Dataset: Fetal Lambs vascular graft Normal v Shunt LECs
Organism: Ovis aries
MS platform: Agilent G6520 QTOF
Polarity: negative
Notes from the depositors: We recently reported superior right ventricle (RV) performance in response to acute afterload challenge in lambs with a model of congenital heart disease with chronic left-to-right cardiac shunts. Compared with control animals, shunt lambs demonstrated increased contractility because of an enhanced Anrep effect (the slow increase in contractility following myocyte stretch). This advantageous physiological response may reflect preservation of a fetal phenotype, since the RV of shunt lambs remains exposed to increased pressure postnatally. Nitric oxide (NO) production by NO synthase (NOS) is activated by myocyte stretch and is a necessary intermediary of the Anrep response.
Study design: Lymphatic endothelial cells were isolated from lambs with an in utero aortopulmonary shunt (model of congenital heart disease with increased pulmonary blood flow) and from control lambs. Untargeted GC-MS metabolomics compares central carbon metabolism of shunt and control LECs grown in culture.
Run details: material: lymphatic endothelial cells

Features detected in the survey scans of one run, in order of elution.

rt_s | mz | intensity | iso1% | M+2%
745 | 538.902 | 2.2e3 | - | -
745 | 553.908 | 2.1e3 | - | -
746 | 447.944 | 2.5e3 | - | -
746 | 529.946 | 2.1e3 | - | -
746 | 583.950 | 1.9e3 | - | -
747 | 300.975 | 1.8e3 | - | -
747 | 264.042 | 1.7e3 | - | -
748 | 644.871 | 1.6e3 | - | -
748 | 488.932 | 1.6e3 | - | -
749 | 132.030 | 5.5e3 | - | -
749 | 154.012 | 3.2e3 | - | -
749 | 546.830 | 2.0e3 | - | -
749 | 558.906 | 1.9e3 | - | -
749 | 498.905 | 1.6e3 | - | -
750 | 631.879 | 3.2e3 | - | -
751 | 358.011 | 2.5e3 | - | -
751 | 254.900 | 2.4e3 | - | -
751 | 706.981 | 1.8e3 | - | -
751 | 134.875 | 1.6e3 | - | -
751 | 209.014 | 1.5e3 | - | -
752 | 341.979 | 4.5e3 | - | -
752 | 567.920 | 2.6e3 | - | -
752 | 501.950 | 2.4e3 | - | -
752 | 463.975 | 2.1e3 | - | -
752 | 601.994 | 2.0e3 | - | -
752 | 235.008 | 1.9e3 | - | -
753 | 221.019 | 4.2e3 | - | -
753 | 461.958 | 3.6e3 | - | -
753 | 528.446 | 3.1e3 | - | -
753 | 454.028 | 2.9e3 | - | -
753 | 373.043 | 2.7e3 | - | -
753 | 687.394 | 2.2e3 | - | -
753 | 487.935 | 2.1e3 | - | -
753 | 536.034 | 1.9e3 | - | -
753 | 638.961 | 1.8e3 | - | -
753 | 545.974 | 1.8e3 | - | -
753 | 717.917 | 1.7e3 | - | -
753 | 486.925 | 1.6e3 | - | -
753 | 569.942 | 1.6e3 | - | -
753 | 641.998 | 1.6e3 | - | -
754 | 372.026 | 5.5e3 | - | -
754 | 437.997 | 5.2e3 | - | -
754 | 395.986 | 4.3e3 | - | -
754 | 519.996 | 2.9e3 | - | -
754 | 477.991 | 2.9e3 | - | -
754 | 381.971 | 2.9e3 | - | -
754 | 623.955 | 2.6e3 | 43 | -
754 | 129.035 | 2.1e3 | - | -
754 | 634.414 | 2.0e3 | - | -
754 | 719.467 | 2.0e3 | - | -
754 | 307.979 | 1.7e3 | - | -
754 | 825.431 | 1.5e3 | - | -
755 | 656.025 | 5.3e3 | - | -
755 | 696.017 | 4.9e3 | - | -
755 | 590.054 | 4.3e3 | - | -
755 | 228.049 | 4.2e3 | - | -
755 | 528.080 | 3.9e3 | - | -
755 | 867.955 | 3.6e3 | 34 | -
755 | 414.036 | 3.4e3 | - | -
755 | 475.465 | 2.9e3 | - | -
755 | 505.979 | 2.8e3 | - | -
755 | 729.920 | 2.3e3 | - | -
755 | 887.031 | 2.3e3 | - | -
755 | 102.056 | 2.3e3 | - | -
755 | 537.990 | 2.0e3 | - | -
755 | 643.956 | 2.0e3 | - | -
755 | 517.987 | 2.0e3 | - | -
755 | 625.961 | 1.9e3 | 48 | -
755 | 652.970 | 1.9e3 | - | -
755 | 467.022 | 1.9e3 | - | -
755 | 587.001 | 1.8e3 | - | -
755 | 692.963 | 1.7e3 | - | -
755 | 613.498 | 1.6e3 | - | -
755 | 693.966 | 1.5e3 | - | -
756 | 550.061 | 5.3e3 | - | -
756 | 716.929 | 4.2e3 | - | -
756 | 276.006 | 3.9e3 | - | -
756 | 801.982 | 3.8e3 | - | -
756 | 495.461 | 3.0e3 | - | -
756 | 423.982 | 2.6e3 | - | -
756 | 973.920 | 2.5e3 | - | -
756 | 400.029 | 2.3e3 | - | -
756 | 749.921 | 2.2e3 | - | -
756 | 590.967 | 2.2e3 | - | -
756 | 953.003 | 2.1e3 | - | -
756 | 781.064 | 2.0e3 | - | -
756 | 835.891 | 2.0e3 | - | -
756 | 741.077 | 1.9e3 | - | -
756 | 666.483 | 1.7e3 | - | -
756 | 822.890 | 1.7e3 | - | -
756 | 214.034 | 1.7e3 | - | -
756 | 792.445 | 1.6e3 | - | -
756 | 629.000 | 1.6e3 | - | -
756 | 481.031 | 1.5e3 | - | -
756 | 657.019 | 1.5e3 | - | -
757 | 782.904 | 5.3e3 | - | -
757 | 525.913 | 5.2e3 | - | -
757 | 548.444 | 3.0e3 | - | -
757 | 581.430 | 2.7e3 | 48 | -
757 | 318.018 | 2.5e3 | - | -
